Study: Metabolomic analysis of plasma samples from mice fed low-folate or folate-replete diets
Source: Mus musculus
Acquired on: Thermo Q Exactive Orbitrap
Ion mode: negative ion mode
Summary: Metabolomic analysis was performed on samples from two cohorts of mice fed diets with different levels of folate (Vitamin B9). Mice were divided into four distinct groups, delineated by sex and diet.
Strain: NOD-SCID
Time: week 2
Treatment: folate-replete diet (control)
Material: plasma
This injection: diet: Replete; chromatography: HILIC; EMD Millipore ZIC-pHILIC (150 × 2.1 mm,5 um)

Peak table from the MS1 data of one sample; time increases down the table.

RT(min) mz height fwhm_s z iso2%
12.05 616.154 4.5e4 11 - -
12.07 258.921 1.9e5 62 - -
12.07 305.069 1.6e5 10 2 -
12.07 861.557 7.1e4 50 - -
12.07 406.903 5.3e4 26 - -
12.07 655.112 4.8e4 11 - -
12.07 661.120 4.4e4 12 - -
12.07 312.009 4.0e4 12 - -
12.09 614.152 9.0e4 12 - -
12.09 116.929 4.0e4 71 - -
12.09 259.921 3.8e4 62 - -
12.09 180.959 3.4e4 43 - -
12.11 228.932 5.7e4 29 - -
12.11 308.575 3.8e4 11 - -
12.15 298.914 6.2e4 42 - -
12.15 282.008 3.6e4 18 - -
12.17 210.973 3.3e5 11 - -
12.17 366.928 1.9e5 10 1 10
12.17 287.954 1.8e5 10 - -
12.17 340.932 1.7e5 8 1 -
12.17 262.954 1.3e5 8 - -
12.17 209.976 8.9e4 10 - -
12.17 289.949 8.5e4 8 - -
12.17 554.126 8.5e4 11 - -
12.17 348.918 7.7e4 8 1 -
12.17 204.914 4.5e4 38 - -
12.17 358.881 4.2e4 37 - -
12.17 138.988 3.8e4 14 - -
12.17 269.943 3.8e4 10 - -
12.17 418.909 3.6e4 7 - -
12.17 110.970 3.5e4 6 - -
12.19 198.955 1.7e5 70 - -
12.19 270.939 1.5e5 10 - -
12.19 290.947 5.1e4 8 - -
12.19 189.041 4.6e4 20 - -
12.19 365.932 4.4e4 10 - -
12.19 444.906 4.2e4 8 - -
12.19 222.916 3.6e4 33 - -
12.21 247.058 4.6e4 7 - -
12.21 845.581 4.2e4 76 - -
12.21 373.040 3.8e4 6 - -
12.21 259.013 3.5e4 24 - -
12.23 847.597 1.6e5 130 - -
12.23 390.982 6.4e4 18 - -
12.23 238.901 4.7e4 6 - -
12.25 348.904 2.8e5 5 - -
12.25 270.926 2.0e5 5 - -
12.25 158.935 1.2e5 6 - -
12.25 216.919 1.2e5 5 - -
12.25 870.593 1.1e5 231 - -
12.25 260.874 9.1e4 5 - -
12.25 229.003 7.6e4 7 - -
12.25 336.869 7.3e4 7 - -
12.25 224.907 5.2e4 5 - -
12.25 822.582 4.0e4 66 - -
12.25 200.987 3.9e4 8 - -
12.27 330.893 2.0e5 6 - -
12.27 218.945 1.6e5 5 - -
12.27 254.912 1.5e5 6 - -
12.27 238.892 1.5e5 5 - -
12.27 253.915 1.4e5 7 - -
12.27 356.889 7.2e4 5 - -
12.27 374.900 5.5e4 5 - -
12.27 241.003 4.8e4 6 - -
12.29 232.875 5.3e4 13 - -
12.29 198.865 4.9e4 61 - -
12.29 547.947 3.7e4 11 - -
12.29 764.570 3.6e4 24 - -
12.29 320.884 3.5e4 5 - -
12.29 414.837 3.5e4 12 - -
12.30 132.868 3.5e5 9 - -
12.30 456.809 2.8e5 14 - -
12.30 232.884 2.6e5 13 - -
12.30 96.964 2.2e5 8 - -
12.30 196.867 1.8e5 184 - -
12.30 175.937 1.3e5 12 - -
12.30 352.834 1.2e5 13 - -
12.30 136.863 1.2e5 27 - -
12.30 472.783 9.1e4 12 - -
12.30 96.965 8.3e4 6 - -
12.30 254.904 8.2e4 12 - -
12.30 458.804 6.0e4 11 - -
12.30 576.759 6.0e4 12 - -
12.30 93.001 3.5e4 62 - -
12.32 294.887 1.2e5 13 - -
12.32 116.935 9.4e4 293 - -
12.32 238.880 8.1e4 12 - -
12.32 156.927 7.5e4 9 - -
12.32 198.919 6.1e4 9 - -
12.32 396.826 5.4e4 9 - -
12.32 185.893 4.8e4 8 - -
12.32 256.891 4.3e4 5 - -
12.32 554.765 4.2e4 9 - -
12.32 113.036 3.5e4 27 - -
12.34 176.934 1.2e5 11 - -
12.34 450.790 1.0e5 12 - -
12.34 79.957 9.9e4 11 - -
12.34 280.891 8.1e4 8 - -
12.34 374.854 5.6e4 8 - -
12.34 278.912 5.0e4 14 - -
